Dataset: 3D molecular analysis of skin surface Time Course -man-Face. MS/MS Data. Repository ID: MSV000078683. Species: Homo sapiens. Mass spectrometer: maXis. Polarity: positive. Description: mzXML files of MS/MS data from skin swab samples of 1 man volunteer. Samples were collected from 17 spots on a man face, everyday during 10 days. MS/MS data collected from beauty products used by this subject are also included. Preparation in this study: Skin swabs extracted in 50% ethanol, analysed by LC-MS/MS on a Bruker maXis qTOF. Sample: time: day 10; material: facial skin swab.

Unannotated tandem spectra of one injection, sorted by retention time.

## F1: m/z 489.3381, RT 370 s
**high (above 50% of base peak)** 489.336
**mid (15-50%)** 107.084,144.090,173.081,185.075,195.107,213.157,221.119,226.122,226.955,235.165,236.149,251.162,273.309,317.271,344.964,351.310,355.163,357.131,365.138,378.338,409.137,411.184,425.131,442.186,449.199,468.373,469.739,486.151,486.376,486.419,487.271,487.302,487.359,487.383,487.728

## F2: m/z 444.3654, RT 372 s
**high (above 50% of base peak)** 444.365
**mid (15-50%)** 145.052
**low (below 15%)** 120.085,225.117,254.123,265.252,293.200,331.194,365.256,373.145,375.201,380.754,385.311,387.126,401.166,417.846,428.833,441.240,441.291,441.412,442.287

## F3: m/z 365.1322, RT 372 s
**high (above 50% of base peak)** 110.907,135.059,197.161,249.220,277.232,317.208,327.200,363.248
**mid (15-50%)** 148.010,243.112,245.118,306.251,311.164,314.307,348.295,362.230

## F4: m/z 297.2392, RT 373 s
**high (above 50% of base peak)** 297.235
**mid (15-50%)** 96.011,105.072,123.118,135.078,139.079,155.056,161.092,163.144,165.120,191.174,205.183,207.144,209.183,215.179,222.114,223.121,223.207,226.955,237.101,241.188,248.058,255.228,263.071,263.246,270.162,277.216,281.239,282.286,283.225,288.360,295.090,295.181,295.233
**low (below 15%)** 158.187,249.999

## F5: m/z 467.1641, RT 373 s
**high (above 50% of base peak)** 399.175
**mid (15-50%)** 110.061,142.944,355.223,376.185,397.180,400.194,401.178
**low (below 15%)** 194.107,221.996,265.819,299.059,306.237,307.011,319.092,319.220,331.219,345.130,353.226,356.210,376.088,385.205,387.756,389.738,399.949,400.186,402.213,408.283,421.891,464.268,465.250,465.336

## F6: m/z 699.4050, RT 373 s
**high (above 50% of base peak)** 399.175,401.178
**mid (15-50%)** 120.085,176.904,242.219,243.161,283.255,319.223,388.313,398.271,400.181,511.333,525.129,545.375,637.336,679.868,680.450,695.378,695.714,697.364,699.397
**low (below 15%)** 109.103,204.195,205.794,214.116,325.104,352.262,361.193,425.172,523.220,536.247,650.482,661.314,665.389,676.385,697.768

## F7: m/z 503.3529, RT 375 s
**high (above 50% of base peak)** 481.270,503.352
**mid (15-50%)** 131.959,182.058,208.133,223.180,228.944,233.170,239.137,255.906,261.026,263.126,278.177,306.070,367.175,367.234,368.240,369.318,381.115,385.202,393.168,399.182,411.168,431.276,457.274,479.769,495.707,500.050,501.242,501.255,501.275,501.317,501.703
**low (below 15%)** 393.223,400.746

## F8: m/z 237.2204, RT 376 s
**high (above 50% of base peak)** 98.968,135.117,217.080,217.121,219.209,235.199
**mid (15-50%)** 123.087,123.116,137.131,149.129,219.276,235.129,237.221
**low (below 15%)** 138.990

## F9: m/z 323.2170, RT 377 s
**high (above 50% of base peak)** 323.219
**mid (15-50%)** 321.241
**low (below 15%)** 215.055,218.116,239.100,245.308,263.149,267.259,276.252,283.165,288.208,298.155,305.242

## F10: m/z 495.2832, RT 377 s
**high (above 50% of base peak)** 493.313,495.284
**mid (15-50%)** 127.034,174.028,226.943,255.232,328.172,365.149,402.154,428.487,452.368,479.769,487.279
**low (below 15%)** 227.195,228.213,236.152,259.212,324.218,362.916,425.271,428.001,478.241,479.347,493.264,493.401,493.503

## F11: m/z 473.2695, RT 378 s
**high (above 50% of base peak)** 473.271
**mid (15-50%)** 470.371
**low (below 15%)** 120.983,142.938,145.054,175.153,225.150,227.207,268.122,281.216,339.148,339.272,394.159,398.017,405.257,406.949,411.180,413.249,420.286,420.886,427.103,437.332,451.919,455.204,455.361,458.318,471.164,471.303,471.375

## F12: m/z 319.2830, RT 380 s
**high (above 50% of base peak)** 317.208
**mid (15-50%)** 105.071,133.086,151.096,152.099,279.191,302.698
**low (below 15%)** 121.060,136.086,277.136,303.215,312.275,316.963

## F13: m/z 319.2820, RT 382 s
**high (above 50% of base peak)** 317.206
**mid (15-50%)** 96.059,115.917,128.835,129.070,138.081,151.099,186.100,217.153,235.153,249.921,279.190,280.208,302.221,317.248,317.289
**low (below 15%)** 102.093,166.846,167.812,277.185

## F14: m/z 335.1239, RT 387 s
**high (above 50% of base peak)** 335.123
**low (below 15%)** 100.864,120.164,124.001,176.988,263.233,265.148,283.065,293.206,295.163,296.152,306.359,313.179,315.939,317.165,332.317

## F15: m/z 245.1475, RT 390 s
**high (above 50% of base peak)** 245.150
**mid (15-50%)** 135.052,160.133,163.152,202.144,202.189,220.193,243.214
**low (below 15%)** 86.084,183.168,184.179,199.991,201.182,243.084

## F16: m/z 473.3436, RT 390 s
**high (above 50% of base peak)** 473.344
**mid (15-50%)** 151.927,250.179,470.930
**low (below 15%)** 174.161,184.145,227.197,246.162,257.136,267.200,269.156,270.143,325.951,334.174,337.131,339.158,339.191,341.210,356.228,371.731,372.161,390.021,409.184,432.132,451.986,455.352,465.327,471.290,471.345

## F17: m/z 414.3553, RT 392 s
**high (above 50% of base peak)** 414.356
**mid (15-50%)** 151.096,163.887,207.126,259.901,301.145,302.151,304.137,320.687,344.213,350.366,355.285,356.289,369.184,371.168,372.142
**low (below 15%)** 355.958,375.717,378.264

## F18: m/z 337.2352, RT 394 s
**high (above 50% of base peak)** 337.238
**low (below 15%)** 175.082,180.052,196.156,197.192,207.135,209.080,231.187,240.197,261.125,294.274,300.258,307.328,316.346,317.161,319.334,320.234,335.211,335.255

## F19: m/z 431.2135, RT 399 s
**high (above 50% of base peak)** 431.211
**low (below 15%)** 135.050,154.007,158.959,208.173,221.074,226.951,227.957,253.204,307.174,315.181,325.311,353.690,358.837,363.246,365.134,369.234,380.253,380.741,381.247,383.793,407.909,412.294,420.902,427.745,428.206,429.265,429.317,429.378

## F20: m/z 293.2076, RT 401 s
**high (above 50% of base peak)** 293.209
**mid (15-50%)** 117.073,166.124,256.728
**low (below 15%)** 81.095,145.820,151.150,154.927,175.791,196.918,217.191,221.145,227.147,252.141,278.227,291.186,291.219

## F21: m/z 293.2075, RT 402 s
**high (above 50% of base peak)** 293.209
**low (below 15%)** 76.904,97.061,129.840,135.055,149.124,164.993,167.096,169.121,196.918,200.154,209.119,226.955,233.231,249.182,254.069,255.139,255.171,255.216,263.075,268.092,290.307,291.094,291.155,291.186,291.243

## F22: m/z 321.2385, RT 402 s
**high (above 50% of base peak)** 319.225,321.240
**low (below 15%)** 103.911,110.976,139.993,143.000,154.905,156.985,176.177,181.108,211.064,213.037,217.141,242.882,247.203,247.297,262.181,266.882,270.228,273.266,280.182,281.203,301.211,303.208,307.252,318.228,319.181

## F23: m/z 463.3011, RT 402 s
**high (above 50% of base peak)** 463.301
**low (below 15%)** 95.090,111.043,148.110,185.092,200.098,215.064,240.034,271.161,326.721,328.374,337.223,340.065,349.135,377.178,387.318,405.265,407.287,411.241,420.185,424.286,441.805,443.128,444.306,454.075,457.807,458.804,460.771,460.810,461.267

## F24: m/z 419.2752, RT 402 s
**high (above 50% of base peak)** 419.279
**low (below 15%)** 135.050,146.121,171.060,197.144,199.100,200.095,206.140,226.952,250.314,259.943,265.174,304.370,319.224,333.160,341.270,355.107,357.229,363.140,369.861,373.318,377.236,402.653,403.668,417.249

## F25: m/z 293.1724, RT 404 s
**high (above 50% of base peak)** 293.173
**mid (15-50%)** 148.966,151.089,151.114,179.167,181.038,215.184,221.119,231.214,249.183,250.179,291.113,291.213
**low (below 15%)** 74.874,106.030,113.061,127.020,139.117,147.118,211.038,219.173,227.093,227.210,232.797,247.160,252.144,255.216,258.322,261.129,262.859,273.220,289.216

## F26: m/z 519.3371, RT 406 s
**high (above 50% of base peak)** 271.165,519.341
**low (below 15%)** 91.129,102.960,261.110,265.152,266.151,271.217,272.161,273.184,275.125,279.221,283.162,289.148,293.186,293.210,302.166,302.190,312.194,365.218,424.480,436.912,443.212,449.258,452.157,455.273,457.100,468.882,479.336,479.369,481.327,516.319,516.364,517.373

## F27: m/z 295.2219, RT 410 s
**high (above 50% of base peak)** 293.207,295.224
**mid (15-50%)** 135.120,159.117
**low (below 15%)** 93.069,107.011,123.121,125.063,136.051,149.073,149.129,151.116,151.146,154.190,198.124,215.207,216.968,217.866,219.217,226.958,228.128,230.863,235.141,257.220,257.247,261.206,271.155,276.232,289.172,293.165,293.251

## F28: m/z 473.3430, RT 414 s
**high (above 50% of base peak)** 473.345
**mid (15-50%)** 471.272
**low (below 15%)** 135.057,140.064,161.135,181.213,189.052,195.986,215.079,224.911,226.952,227.207,269.940,271.001,327.200,339.210,340.182,349.135,372.177,373.207,374.357,403.952,413.225,413.261,418.306,424.274,425.164,443.300,452.296,469.497,471.783

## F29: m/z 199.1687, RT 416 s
**high (above 50% of base peak)** 111.120
**mid (15-50%)** 117.886,141.029,153.073,174.964,178.988

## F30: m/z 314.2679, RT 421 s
**high (above 50% of base peak)** 239.238,257.197,312.355,314.264
**mid (15-50%)** 88.988,95.096,101.076,121.106,125.132,175.150,178.070,181.191,194.149,197.936,206.185,221.216,225.174,233.173,237.123,241.238,246.125,253.204,259.244,273.115,275.204,275.749,281.246,293.264,295.247,296.297,297.176,302.941
**low (below 15%)** 174.911,240.225,248.306
